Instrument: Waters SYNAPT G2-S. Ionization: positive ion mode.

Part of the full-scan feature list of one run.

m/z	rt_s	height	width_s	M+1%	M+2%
234.149	128	8.7e3	5	-	-
225.160	128	6.6e3	6	-	-
211.144	128	6.1e3	4	-	-
279.170	128	2.9e3	7	-	-
168.102	128	2.5e3	3	-	-
171.101	128	2.1e3	5	-	-
425.180	128	2.1e3	5	-	-
688.243	128	1.9e3	5	-	-
144.082	128	1.6e3	6	-	-
143.086	128	7.0e2	12	-	-
203.106	128	6.6e2	17	-	-
301.144	128	5.7e2	8	-	-
295.153	128	5.5e2	14	-	-
279.158	128	4.7e2	11	-	-
202.098	129	6.2e3	5	-	-
211.108	129	1.1e3	7	-	-
139.075	129	1.0e3	6	-	-
267.157	129	8.5e2	10	-	-
247.097	129	4.8e2	11	-	-
147.045	131	4.6e3	5	-	-
172.097	131	4.3e3	4	-	-
184.097	131	3.0e3	8	-	-
165.128	131	2.9e3	5	-	-
593.300	131	2.9e3	19	21	-
287.091	131	2.8e3	5	-	-
147.081	131	1.7e3	11	-	-
267.134	131	9.8e2	27	-	-
231.114	131	9.5e2	10	-	-
280.117	131	8.2e2	23	-	-
159.117	131	7.3e2	30	-	-
183.115	131	6.9e2	15	-	-
161.133	131	5.5e2	6	-	-
192.102	132	8.9e3	6	-	-
279.134	132	6.8e3	5	-	-
196.095	132	5.9e3	6	-	-
380.170	132	5.6e3	3	-	-
134.097	132	3.9e3	5	-	-
207.138	132	2.6e3	6	-	-
355.172	132	2.6e3	6	-	-
245.095	132	2.5e3	7	-	-
291.101	132	2.3e3	6	-	-
123.081	132	2.0e3	7	-	-
273.076	132	1.7e3	5	-	-
170.118	132	1.5e3	6	-	-
327.191	132	1.3e3	4	-	-
221.128	132	9.8e2	4	-	-
225.149	132	9.1e2	11	-	-
211.096	132	8.7e2	12	-	-
401.180	132	8.7e2	13	-	-
253.144	132	6.1e2	16	-	-
256.155	133	7.9e3	7	-	-
198.113	133	5.9e3	9	13	-
165.091	133	3.8e3	6	-	-
238.144	133	3.2e3	4	-	-
251.139	133	3.1e3	6	-	-
684.213	133	2.9e3	3	-	-
193.086	133	2.4e3	6	-	-
463.255	133	2.3e3	17	32	-
152.108	133	2.2e3	6	-	-
230.139	133	1.6e3	5	-	-
175.112	133	1.5e3	5	-	-
387.125	133	1.3e3	5	-	-
189.113	133	1.3e3	7	-	-
155.107	133	1.3e3	4	-	-
315.124	133	1.0e3	4	-	-
265.105	133	7.9e2	28	-	-
143.107	133	7.6e2	7	-	-
231.102	133	7.1e2	14	-	-
592.297	134	7.8e3	19	-	-
133.102	134	3.7e3	5	-	-
193.123	134	2.6e3	4	-	-
345.153	134	2.3e3	5	-	-
211.133	134	1.9e3	4	-	-
365.117	134	1.8e3	5	-	-
156.066	134	1.7e3	4	-	-
204.102	134	1.3e3	5	-	-
207.101	134	1.1e3	13	-	-
230.120	134	1.1e3	4	-	-
189.999	134	1.0e3	4	-	-
181.050	134	8.3e2	16	-	-
133.065	134	7.5e2	13	-	-
323.160	134	7.1e2	7	-	-
175.075	134	6.7e2	10	-	-
157.102	134	4.1e2	36	-	-
203.142	134	3.6e2	6	-	-
250.144	135	6.7e3	5	-	-
206.080	135	3.8e3	5	-	-
373.148	135	3.7e3	4	-	-
197.118	135	3.5e3	4	-	-
160.076	135	2.3e3	5	-	-
223.095	135	2.3e3	3	-	-
307.116	135	2.1e3	3	-	-
344.152	135	1.4e3	4	-	-
290.142	135	1.3e3	4	-	-
297.167	135	1.3e3	4	-	-
417.155	135	8.0e2	3	-	-
221.154	135	6.8e2	29	-	-
255.119	135	4.9e2	9	-	-
204.069	135	3.9e2	6	-	-
351.138	136	5.8e3	4	23	-
215.085	136	5.2e3	3	-	-
109.065	136	3.2e3	4	-	-
440.189	136	2.5e3	5	-	-
153.090	136	2.2e3	4	-	-
164.038	136	2.0e3	5	-	-
344.207	136	1.9e3	7	-	-
122.028	136	1.7e3	6	-	-
148.040	136	1.5e3	12	-	-
209.129	136	1.4e3	9	-	-
174.092	136	1.3e3	6	-	-
316.123	136	1.0e3	8	-	-
325.122	136	9.8e2	6	-	-
254.139	136	9.6e2	4	-	-
227.165	136	9.1e2	4	-	-
252.160	136	8.7e2	6	-	-
350.127	136	4.6e2	16	-	-
161.060	136	3.6e2	5	-	-
266.139	137	7.4e3	5	17	-
327.203	137	5.9e3	3	-	-
357.152	137	2.5e3	4	-	-
274.108	137	2.3e3	4	-	-
265.155	137	1.7e3	4	-	-
258.134	137	8.7e2	4	-	-
301.120	137	6.6e2	13	-	-
222.113	137	5.9e2	5	-	-
338.087	137	5.5e2	16	-	-
162.022	137	4.5e2	7	-	-
503.122	138	4.5e3	5	20	-
187.087	138	4.0e3	3	-	-
139.074	138	2.9e3	3	-	-
181.123	138	2.2e3	4	-	-
239.126	138	2.1e3	3	-	-
103.055	138	1.8e3	5	-	-
176.071	138	1.3e3	4	-	-
463.087	138	9.7e2	5	-	-
282.132	138	8.0e2	6	-	-
241.098	138	5.5e2	5	-	-
293.136	138	5.1e2	22	-	-
245.154	138	3.5e2	15	-	-
452.154	139	6.6e3	4	-	-
328.211	139	3.0e3	6	-	-
399.108	139	2.4e3	3	-	-
159.092	139	1.6e3	4	-	-
167.071	139	1.4e3	4	-	-
450.139	140	7.7e3	4	-	-
326.196	140	4.4e3	6	-	-
293.149	140	2.6e3	6	-	-
162.092	140	2.4e3	6	-	-
107.050	140	2.3e3	4	-	-
188.108	140	1.9e3	3	-	-
377.153	140	1.5e3	5	-	-
122.060	140	4.7e2	5	-	-
169.086	140	4.5e2	10	-	-
490.170	141	5.6e3	4	-	-
147.117	141	1.5e3	6	-	-
399.162	141	1.2e3	4	-	-
211.170	141	6.9e2	10	-	-
219.102	141	5.6e2	7	-	-
136.076	142	1.5e3	7	-	-
328.176	142	1.5e3	12	-	-
253.119	142	1.2e3	7	-	-
177.091	142	1.1e3	5	-	-
205.086	142	6.8e2	6	-	-
279.160	142	5.9e2	10	-	-
193.159	142	5.7e2	12	-	-
129.070	142	3.7e2	8	-	-
248.126	144	9.2e3	3	-	-
109.102	144	7.9e3	7	8	-
266.137	144	7.6e3	4	-	-
151.112	144	5.0e3	4	-	-
170.081	144	4.1e3	6	-	-
123.117	144	4.1e3	4	-	-
208.133	144	3.5e3	3	-	-
397.164	144	3.5e3	6	-	-
158.081	144	3.4e3	3	-	-
242.176	144	1.8e3	3	-	-
225.123	144	1.8e3	5	-	-
112.076	144	1.1e3	6	-	-
229.121	144	6.9e2	8	-	-
182.118	144	6.6e2	5	-	-
211.107	144	4.9e2	5	-	-
265.104	144	3.9e2	15	-	-
208.094	145	7.6e3	3	-	-
186.113	145	6.9e3	3	-	-
207.065	145	3.5e3	6	-	-
425.177	145	2.7e3	6	-	-
289.070	145	2.7e3	6	-	-
111.081	145	1.9e3	3	-	-
233.154	145	1.6e3	5	-	-
269.175	145	1.5e3	5	-	-
251.165	145	1.5e3	5	-	-
424.160	145	1.2e3	6	-	-
223.132	145	1.0e3	7	-	-
427.194	145	8.4e2	6	-	-
348.184	145	8.2e2	7	-	-
284.092	145	7.9e2	6	-	-
210.113	145	7.7e2	18	-	-
195.139	145	5.8e2	7	-	-
270.170	146	4.2e3	4	-	-
252.160	146	2.7e3	4	-	-
